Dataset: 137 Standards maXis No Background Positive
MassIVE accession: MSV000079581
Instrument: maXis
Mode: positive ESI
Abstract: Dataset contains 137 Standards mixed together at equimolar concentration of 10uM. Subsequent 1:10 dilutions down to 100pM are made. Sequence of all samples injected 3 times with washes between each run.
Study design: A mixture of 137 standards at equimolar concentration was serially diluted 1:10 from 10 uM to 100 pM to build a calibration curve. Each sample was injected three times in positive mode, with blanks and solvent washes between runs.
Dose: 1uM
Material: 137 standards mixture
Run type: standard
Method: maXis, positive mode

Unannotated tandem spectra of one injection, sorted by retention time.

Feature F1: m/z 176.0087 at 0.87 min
(97.9932 17), (98.9836 22), (101.0034 29), (106.9994 37), (108.9921 17), (116.0053 68), (118.0012 36), (119.9151 16), (125.0096 100), (126.0107 18)

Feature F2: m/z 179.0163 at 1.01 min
(47.9948 5), (101.0026 100), (102.9969 13), (109.0124 5), (110.0110 6), (110.9911 5), (116.0088 9), (117.0032 16), (125.0099 9), (138.9629 5)

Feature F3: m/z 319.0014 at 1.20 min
(84.9597 37), (86.9557 10), (162.9730 97), (164.9692 13), (179.9641 9), (180.9849 100), (181.9876 11), (191.0592 9), (198.9946 45), (240.9894 10)

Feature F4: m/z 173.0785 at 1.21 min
(97.9977 18), (101.9831 20), (107.0031 21), (107.9936 16), (116.0048 100), (122.9676 19), (125.0068 23), (132.0143 21), (134.9195 17), (156.9597 11)

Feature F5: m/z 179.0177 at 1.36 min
(95.9422 6), (95.9714 7), (97.9937 7), (99.9855 8), (101.0023 100), (102.9969 10), (110.9892 6), (116.9994 10), (118.0014 8), (126.0075 6)

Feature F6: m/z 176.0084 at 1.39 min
(100.9379 13), (101.0039 53), (106.9992 34), (107.9885 32), (108.9974 12), (109.9838 17), (116.0046 100), (116.9986 21), (125.0091 46), (126.0062 23)

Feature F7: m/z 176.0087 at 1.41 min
(101.0024 43), (106.9986 41), (108.9948 42), (109.9868 17), (110.0088 16), (116.0051 100), (116.0218 14), (117.0041 18), (117.9995 14), (125.0091 76)

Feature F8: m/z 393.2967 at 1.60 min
(149.0240 100), (194.9457 23), (208.9837 13), (210.9252 13), (218.9330 13), (224.9396 15), (254.9472 17), (273.2276 12), (329.1762 20), (393.2991 19)

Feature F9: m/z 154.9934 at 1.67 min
(64.0550 5), (79.0205 100), (88.9533 8), (101.0157 7), (107.0041 13), (107.9852 5), (111.0182 7), (116.0048 7), (142.9821 6)

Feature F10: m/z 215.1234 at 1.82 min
(78.9982 14), (90.9794 14), (97.9948 14), (106.9997 54), (108.9908 23), (113.9000 15), (116.0042 100), (117.0020 32), (125.0113 66), (146.0071 56)

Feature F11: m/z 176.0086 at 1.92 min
(89.9837 11), (90.9897 11), (99.9854 11), (101.0009 18), (108.9923 19), (116.0048 100), (117.9970 19), (119.9964 11), (125.0114 14), (137.1057 11)

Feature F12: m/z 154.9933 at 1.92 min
(71.0659 6), (74.9107 6), (79.0206 100), (79.0443 11), (97.0082 7), (116.0040 9), (123.0116 4), (125.0116 11)

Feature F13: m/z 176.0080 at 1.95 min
(98.9919 22), (101.0011 29), (102.9516 21), (106.9994 65), (116.0038 75), (117.0026 31), (117.9994 20), (118.0164 29), (125.0093 100), (145.0097 21)

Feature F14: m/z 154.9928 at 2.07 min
(72.0328 7), (76.9531 5), (79.0213 100), (79.0459 8), (113.9594 6), (115.9716 8), (116.0037 7), (133.9790 9), (138.9156 5)

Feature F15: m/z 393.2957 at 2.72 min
(149.0228 100), (150.0269 13), (151.0293 15), (173.1339 10), (176.9316 10), (194.9442 11), (234.9409 14), (244.9794 12), (254.9462 14), (393.2939 12)

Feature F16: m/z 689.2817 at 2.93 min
(147.0911 21), (234.9980 100), (467.7128 22), (510.2314 31), (510.7369 20), (573.7198 71), (574.2182 45), (574.7186 21), (616.2399 28), (616.7402 20)

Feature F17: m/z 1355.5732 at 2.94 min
(997.4786 14), (998.4923 9), (1015.4896 9), (1017.4912 5), (1077.4451 7), (1209.4894 24), (1209.6677 5), (1210.4938 19), (1270.5376 5), (1355.5720 100)

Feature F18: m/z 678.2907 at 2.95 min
(147.0917 100), (148.0949 11), (359.0999 27), (360.1036 5), (456.7226 9), (457.2251 6), (636.2667 3)

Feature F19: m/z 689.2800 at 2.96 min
(147.0911 45), (234.9973 100), (363.0654 19), (510.2345 23), (510.7301 42), (573.7184 62), (574.2160 34), (574.7219 18), (602.7360 25), (616.2351 24)

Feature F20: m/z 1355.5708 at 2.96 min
(350.7625 12), (429.2471 12), (575.2167 13), (644.0156 12), (997.4827 34), (1088.8478 12), (1124.4353 11), (1209.4915 23), (1210.4949 32), (1355.5765 100)

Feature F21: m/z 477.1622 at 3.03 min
(121.0915 12), (149.0712 87), (162.0795 14), (182.0649 14), (282.1227 100), (283.1234 16), (296.1391 9), (297.1455 85), (298.1469 20), (328.1118 18)

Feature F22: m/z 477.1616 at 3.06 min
(121.0865 12), (136.0751 17), (149.0714 59), (162.0785 28), (282.1225 73), (283.1318 14), (296.1412 19), (297.1455 100), (298.1451 14), (328.1109 30)

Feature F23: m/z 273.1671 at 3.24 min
(82.0737 10), (98.1354 8), (106.9980 8), (145.9929 9), (154.9784 10), (157.0119 8), (166.9901 9), (185.1292 8), (251.0718 8), (273.1681 100)

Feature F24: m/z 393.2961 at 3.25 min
(131.0862 12), (149.0244 100), (150.0239 23), (194.9411 12), (217.0407 12), (219.8788 12), (235.0933 12), (254.9429 17), (367.0577 11), (393.2981 12)

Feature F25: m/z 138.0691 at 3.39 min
(89.0416 51), (91.0598 36), (107.9894 37), (108.9480 47), (108.9895 37), (115.0558 37), (116.0052 48), (117.9992 39), (125.0150 100), (129.0525 41)

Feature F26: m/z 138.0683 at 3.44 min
(89.0393 48), (90.9727 39), (91.0732 42), (100.0072 43), (113.0402 37), (115.0592 55), (116.0015 100), (116.9940 51), (125.0177 84), (127.0128 88)

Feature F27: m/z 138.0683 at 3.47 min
(79.0211 100), (80.9466 53), (89.0395 85), (98.9979 64), (100.9957 88), (106.0807 68), (116.0015 58), (117.0617 72), (118.1028 65), (125.0183 85)

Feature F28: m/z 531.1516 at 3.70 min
(297.0401 5), (300.0275 9), (302.0259 5), (315.0507 100), (316.0530 13), (317.0495 43), (325.0455 41), (326.0497 6), (327.0444 18), (531.1495 16)

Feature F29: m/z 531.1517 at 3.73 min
(259.0002 6), (297.0401 9), (300.0264 16), (315.0509 100), (316.0544 14), (317.0492 55), (325.0468 47), (326.0475 9), (327.0449 18), (531.1486 16)

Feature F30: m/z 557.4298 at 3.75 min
(100.1111 22), (101.1177 4), (338.2838 10), (356.2938 15), (357.2969 7), (398.3055 9), (399.3075 3), (416.3122 6), (497.4048 6), (557.4291 100)

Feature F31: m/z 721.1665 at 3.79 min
(260.9733 3), (352.1092 4), (353.1046 3), (392.0490 100), (393.0492 18), (394.0468 35), (395.0523 8), (563.3853 2), (644.0117 5), (645.0029 4)

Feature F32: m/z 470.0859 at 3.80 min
(121.0879 8), (149.0703 72), (150.0746 8), (162.0795 15), (268.1469 9), (278.1263 10), (282.1226 100), (283.1255 20), (297.1484 46), (298.1488 8)

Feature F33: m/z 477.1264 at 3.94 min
(168.0486 4), (240.1116 4), (266.1288 8), (268.1083 47), (269.1111 12), (282.1232 5), (283.1318 100), (284.1342 21), (314.0965 6), (315.1009 3)

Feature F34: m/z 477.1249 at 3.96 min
(168.0466 6), (240.1121 8), (266.1306 20), (268.1078 68), (269.1086 17), (282.1365 6), (283.1310 100), (284.1360 18), (285.1335 4), (314.0944 10)

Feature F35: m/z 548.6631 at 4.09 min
(114.0371 26), (122.0590 29), (160.0424 100), (179.0823 15), (207.0747 16), (217.0608 33), (275.0647 34), (276.0700 14), (311.1038 13), (349.0846 55)

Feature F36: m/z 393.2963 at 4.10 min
(134.0917 12), (134.9587 12), (149.0216 100), (187.0875 42), (201.1638 13), (230.9118 12), (236.9355 12), (254.9506 16), (327.1549 18), (393.2939 16)

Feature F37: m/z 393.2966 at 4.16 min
(105.0819 12), (130.0867 12), (149.0218 100), (149.1371 14), (187.0859 36), (188.0918 12), (223.1186 13), (263.1328 13), (360.1663 12), (366.0758 13)

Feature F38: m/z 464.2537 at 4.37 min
(150.1014 100), (151.0735 65), (165.0923 45), (175.0718 23), (189.0918 70), (190.0919 25), (204.1579 55), (206.1158 23), (296.1416 24), (307.1777 77)

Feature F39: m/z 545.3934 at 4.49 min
(100.1114 23), (112.0749 3), (199.1482 7), (283.1690 3), (326.2472 5), (344.2592 9), (368.2573 4), (386.2694 12), (387.2719 5), (545.3929 100)

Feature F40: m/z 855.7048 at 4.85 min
(350.9750 6), (379.9527 9), (604.7802 7), (633.7575 14), (634.7657 6), (718.6627 8), (731.6873 100), (732.6898 21), (777.6920 21), (778.6971 9)

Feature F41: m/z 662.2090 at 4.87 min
(121.0871 10), (149.0707 60), (162.0780 14), (182.0628 35), (183.0690 11), (266.1307 9), (282.1225 48), (297.1471 100), (298.1493 24), (662.2110 13)

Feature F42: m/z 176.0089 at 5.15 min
(99.9735 17), (100.9359 18), (101.0006 29), (106.9994 65), (107.9956 17), (108.9959 22), (116.0051 100), (117.0021 32), (125.0094 35), (134.9794 25)

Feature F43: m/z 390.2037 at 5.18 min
(122.0953 100), (123.0989 25), (130.0657 24), (132.9731 23), (149.0222 50), (150.0262 24), (170.9542 26), (212.1096 23), (213.0846 23), (357.1624 38)

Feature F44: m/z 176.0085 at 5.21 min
(106.9989 21), (107.9892 14), (108.9922 14), (116.0036 100), (116.9998 30), (117.9992 18), (118.0292 12), (125.0110 18), (127.0057 13), (134.0181 12)

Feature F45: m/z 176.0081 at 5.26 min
(97.9967 7), (101.0005 15), (106.9988 15), (107.9926 7), (116.0048 100), (116.9992 14), (118.0041 16), (118.9485 7), (125.0097 42), (126.0101 15)

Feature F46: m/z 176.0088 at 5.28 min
(92.9018 14), (100.9379 13), (106.9980 32), (107.9978 14), (108.9932 19), (109.9906 15), (116.0048 100), (117.9984 16), (125.0095 51), (126.0070 21)

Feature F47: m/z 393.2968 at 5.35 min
(98.9743 16), (145.1003 31), (149.0231 100), (188.1046 18), (196.9514 12), (198.0969 13), (238.9315 12), (260.0881 12), (287.0316 13), (393.2976 24)

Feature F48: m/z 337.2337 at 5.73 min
(101.9489 12), (116.8940 8), (127.0350 12), (135.9583 8), (140.9935 11), (178.9471 11), (179.9628 12), (197.9758 11), (215.9851 10), (337.2351 100)

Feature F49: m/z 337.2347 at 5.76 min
(101.9472 27), (129.0494 10), (134.9529 11), (163.0777 11), (179.9630 16), (180.9498 9), (196.9639 10), (197.9722 16), (302.0934 10), (337.2331 100)

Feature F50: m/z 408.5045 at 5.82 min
(197.0723 10), (204.0800 4), (222.0713 3), (223.0765 13), (224.0868 100), (238.1007 7), (264.1196 4), (266.1328 42), (280.1465 5), (306.1681 3)

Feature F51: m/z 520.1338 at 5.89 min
(67.9993 10), (100.1107 32), (100.1385 11), (159.0419 16), (177.1645 10), (192.9183 9), (201.0915 12), (202.0925 14), (299.9618 10), (520.1309 100)

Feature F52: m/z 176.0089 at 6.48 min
(77.0072 45), (98.0074 54), (99.9876 38), (101.0039 39), (106.9997 44), (109.9863 48), (116.0047 100), (118.0005 35), (118.9502 40), (125.0151 83)

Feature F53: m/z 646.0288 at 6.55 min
(100.1126 20), (101.1136 6), (201.0929 6), (276.0749 11), (320.1390 5), (375.9550 7), (417.7722 5), (572.9340 12), (573.9611 5), (646.0307 100)

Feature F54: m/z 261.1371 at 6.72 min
(134.9547 8), (153.9062 9), (160.0531 7), (167.0719 7), (168.0795 11), (169.0932 15), (183.0912 14), (184.0995 100), (185.1025 19), (261.1348 9)

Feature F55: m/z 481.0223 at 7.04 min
(122.0807 3), (151.9922 4), (181.9621 3), (220.0042 5), (235.0151 100), (236.0175 21), (237.0112 12), (247.0138 75), (248.0195 12), (249.0097 7)

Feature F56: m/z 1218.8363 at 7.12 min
(142.0876 46), (156.1033 41), (194.1154 59), (212.1302 89), (224.1655 100), (426.3120 43), (709.4832 42), (1107.7592 40), (1200.8260 62), (1218.8372 89)

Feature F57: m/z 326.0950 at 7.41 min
(154.9875 17), (168.9134 20), (186.9265 26), (188.9247 23), (285.0690 33), (287.0782 20), (296.0497 53), (310.0624 31), (311.0720 71), (326.0928 100)

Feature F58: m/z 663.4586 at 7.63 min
(177.0270 6), (194.1214 7), (229.0970 7), (239.0047 5), (249.0945 7), (330.2447 5), (407.7766 6), (413.1735 6), (564.8329 5), (663.4634 100)

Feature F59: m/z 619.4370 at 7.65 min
(331.9531 19), (393.9678 22), (413.9776 17), (415.9692 20), (455.9846 21), (475.9910 30), (477.9865 40), (540.0059 100), (558.0184 30), (619.4357 57)

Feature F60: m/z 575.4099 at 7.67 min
(88.0481 6), (90.9784 7), (132.9868 5), (185.1142 5), (389.7785 6), (404.2435 6), (468.5564 5), (482.7638 5), (573.2972 5), (575.4122 100)

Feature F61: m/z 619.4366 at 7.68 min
(393.9720 24), (413.9737 22), (415.9750 21), (455.9887 20), (475.9931 18), (477.9840 49), (540.0043 100), (541.0071 16), (558.0176 34), (619.4374 25)

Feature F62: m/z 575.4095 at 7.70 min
(80.9466 7), (101.0062 6), (123.1197 7), (132.9845 6), (135.0003 7), (203.1423 7), (298.2428 6), (301.9172 6), (337.0964 6), (575.4119 100)

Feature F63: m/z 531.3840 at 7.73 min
(90.8722 4), (131.9754 5), (147.9934 5), (173.0241 5), (180.9872 4), (198.9594 4), (231.0750 4), (266.9841 6), (293.2005 5), (531.3839 100)

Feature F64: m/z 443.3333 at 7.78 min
(83.0836 4), (149.1347 3), (173.9196 3), (175.0189 4), (205.9286 3), (214.0490 3), (217.1167 4), (278.1457 3), (355.0687 4), (443.3333 100)

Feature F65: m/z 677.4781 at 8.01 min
(192.9435 5), (196.8622 6), (251.9014 5), (279.8861 5), (347.2907 4), (365.8596 5), (378.8169 4), (389.0847 4), (658.0242 5), (677.4807 100)

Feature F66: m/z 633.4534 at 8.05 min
(178.8808 9), (181.9059 11), (226.9597 10), (288.8531 9), (301.2443 10), (358.7909 10), (366.8372 9), (587.8204 9), (630.4302 9), (633.4534 100)

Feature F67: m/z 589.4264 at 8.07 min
(90.9797 5), (107.9646 5), (173.0791 6), (175.0304 5), (205.1620 5), (220.1443 6), (311.1333 5), (322.1949 5), (385.1825 5), (589.4272 100)

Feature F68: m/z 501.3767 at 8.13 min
(85.1016 3), (170.9619 3), (174.9357 3), (184.8833 4), (189.0585 3), (239.8355 3), (245.1165 3), (337.1772 3), (377.9503 3), (501.3751 100)

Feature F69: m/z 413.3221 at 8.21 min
(96.0200 7), (163.9089 7), (176.1604 7), (242.9890 7), (251.0466 7), (309.8056 9), (333.2026 7), (343.7943 7), (384.3771 9), (413.3214 100)

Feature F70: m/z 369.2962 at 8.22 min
(93.0684 11), (95.0853 9), (101.0577 9), (140.0026 7), (164.9183 7), (168.0089 7), (189.0064 7), (321.1500 7), (367.2938 8), (369.2964 100)

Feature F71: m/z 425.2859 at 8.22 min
(161.9778 15), (165.9333 15), (175.0776 18), (175.1539 13), (178.9862 13), (184.8913 14), (186.9894 16), (188.0483 14), (326.1713 15), (425.2853 100)

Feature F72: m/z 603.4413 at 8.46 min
(237.1280 6), (293.2027 7), (302.2091 7), (324.9987 8), (338.8586 6), (379.7924 6), (441.9145 7), (483.3585 6), (574.8077 8), (603.4430 100)

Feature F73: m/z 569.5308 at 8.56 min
(117.0703 14), (136.0882 18), (167.1212 14), (184.8870 13), (263.8977 13), (299.2429 21), (316.1962 22), (317.2495 24), (551.5299 26), (569.5315 100)

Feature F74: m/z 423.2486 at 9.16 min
(116.9843 37), (142.9999 46), (160.9904 34), (170.9966 48), (173.0092 37), (174.9898 63), (185.0118 38), (189.0057 100), (195.0697 38), (359.2047 46)

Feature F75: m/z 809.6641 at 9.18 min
(99.0929 2), (216.9528 2), (284.8082 2), (384.0845 3), (385.1028 2), (662.2791 4), (748.3260 3), (769.6693 2), (771.6664 2), (809.6644 100)

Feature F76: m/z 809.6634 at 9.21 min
(662.2784 4), (663.2876 5), (716.3032 3), (770.6660 4), (771.6666 3), (776.3145 7), (777.3171 4), (806.3233 3), (807.5374 3), (809.6642 100)

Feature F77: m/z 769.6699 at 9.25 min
(180.0047 24), (194.9969 30), (197.0105 41), (198.9915 30), (213.0083 53), (214.9817 31), (229.0023 51), (230.0002 30), (247.0166 26), (769.6682 100)

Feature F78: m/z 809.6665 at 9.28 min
(329.2412 12), (383.0872 12), (663.2877 12), (716.2789 17), (748.3188 11), (749.3236 17), (770.6762 10), (776.3226 30), (777.3172 16), (809.6627 100)

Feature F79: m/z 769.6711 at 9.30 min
(179.0020 20), (194.9966 24), (197.0124 36), (213.0054 19), (214.9872 13), (229.0000 27), (230.0010 15), (232.9991 13), (267.0910 13), (769.6676 100)

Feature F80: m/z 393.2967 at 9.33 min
(105.0697 4), (121.9709 6), (125.0640 4), (134.0961 6), (149.0228 100), (150.0309 4), (151.0277 6), (167.0359 8), (184.8886 6), (393.2971 18)

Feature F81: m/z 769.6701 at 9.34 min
(179.0006 31), (194.9964 20), (196.9775 14), (197.0111 36), (210.9901 20), (213.0059 37), (214.9887 15), (228.2072 13), (229.0025 30), (769.6698 100)

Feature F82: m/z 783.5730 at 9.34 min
(151.0757 15), (163.1109 14), (173.1329 11), (191.1049 15), (201.1271 11), (345.3127 16), (393.2966 100), (394.3013 28), (413.2654 50), (754.3305 25)

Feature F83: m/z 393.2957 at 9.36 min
(124.9884 11), (131.0001 10), (149.0239 100), (150.0244 15), (151.0269 15), (152.9559 10), (153.9308 12), (174.9910 15), (178.9760 10), (393.2940 31)

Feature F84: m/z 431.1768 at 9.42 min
(109.1038 9), (124.0856 8), (149.1324 8), (180.9821 8), (198.9960 12), (321.8027 8), (416.1463 8), (417.3710 9), (429.3203 12), (431.1763 100)

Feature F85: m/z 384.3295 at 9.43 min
(135.1183 10), (157.0096 10), (159.1165 10), (160.0583 11), (213.8718 12), (229.1062 10), (231.8768 10), (242.0080 10), (338.8038 10), (384.3274 100)

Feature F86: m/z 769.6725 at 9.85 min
(179.0000 24), (194.9947 28), (197.0117 29), (198.9911 15), (213.0070 27), (214.9870 33), (229.0019 34), (247.0110 17), (435.2745 17), (769.6721 100)

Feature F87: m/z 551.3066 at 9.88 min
(80.9475 46), (82.9443 28), (95.0836 25), (149.0912 24), (190.9051 28), (327.2495 100), (347.9617 25), (349.2415 24), (493.3512 79), (494.3503 34)

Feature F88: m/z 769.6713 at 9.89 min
(179.0007 24), (194.9957 26), (195.9967 19), (197.0112 28), (198.9910 18), (210.9933 17), (213.0056 38), (229.0002 48), (267.0872 13), (769.6718 100)

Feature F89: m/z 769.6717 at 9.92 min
(178.9990 24), (194.9961 20), (196.9727 17), (197.0092 29), (213.0059 34), (214.9865 22), (229.0012 30), (247.0114 22), (281.1071 11), (769.6687 100)

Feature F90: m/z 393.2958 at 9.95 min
(105.0719 42), (106.0687 41), (134.0992 99), (149.0202 81), (170.9934 44), (190.1016 41), (191.0209 39), (196.1126 39), (238.9347 46), (393.2994 100)

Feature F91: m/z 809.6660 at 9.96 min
(162.9105 16), (173.1526 14), (175.1306 14), (233.1713 22), (303.8381 14), (662.2830 24), (769.6660 20), (770.6674 51), (771.6988 17), (809.6677 100)

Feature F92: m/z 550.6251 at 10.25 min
(91.0544 14), (145.1058 12), (179.1176 9), (282.2123 10), (301.1514 10), (314.9465 12), (343.2166 9), (503.4406 12), (547.4402 9), (550.6264 100)

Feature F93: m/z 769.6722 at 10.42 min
(178.9988 38), (194.9980 27), (196.9734 23), (197.0110 22), (198.9917 22), (210.9898 43), (213.0078 39), (229.0029 42), (230.9847 23), (769.6730 100)

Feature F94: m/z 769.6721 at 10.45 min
(178.9971 30), (194.9956 34), (197.0116 62), (213.0082 41), (214.9849 40), (229.0031 33), (268.0893 33), (283.0874 20), (299.0935 21), (769.6733 100)

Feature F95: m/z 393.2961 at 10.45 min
(134.0977 86), (149.0231 100), (162.0033 25), (177.0086 22), (187.0821 23), (214.2180 36), (228.2334 31), (229.1544 22), (323.2524 35), (389.3630 23)

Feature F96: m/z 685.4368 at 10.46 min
(117.0876 8), (450.0801 7), (483.4504 9), (490.4957 7), (497.2949 7), (505.3289 9), (665.4489 7), (670.5512 7), (683.5396 8), (685.4312 100)

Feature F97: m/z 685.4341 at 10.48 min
(132.9824 7), (242.8469 7), (291.1859 6), (352.1757 8), (419.2249 6), (467.8215 6), (481.8084 7), (682.7448 7), (683.4270 7), (685.4304 100)

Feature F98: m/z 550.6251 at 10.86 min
(102.1258 8), (105.0779 13), (163.1134 9), (185.1917 14), (286.2608 8), (321.1576 12), (327.0339 13), (381.1573 8), (548.3671 8), (550.6238 100)

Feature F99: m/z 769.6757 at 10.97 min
(179.0023 23), (180.9803 22), (194.9973 15), (197.0099 23), (214.9858 24), (229.0022 34), (233.0078 15), (273.1792 15), (681.4324 16), (769.6687 100)

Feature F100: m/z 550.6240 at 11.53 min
(214.1837 10), (299.1924 9), (324.3336 9), (445.4291 10), (488.0611 9), (491.8806 10), (506.5199 8), (547.4885 8), (548.6106 9), (550.6289 100)
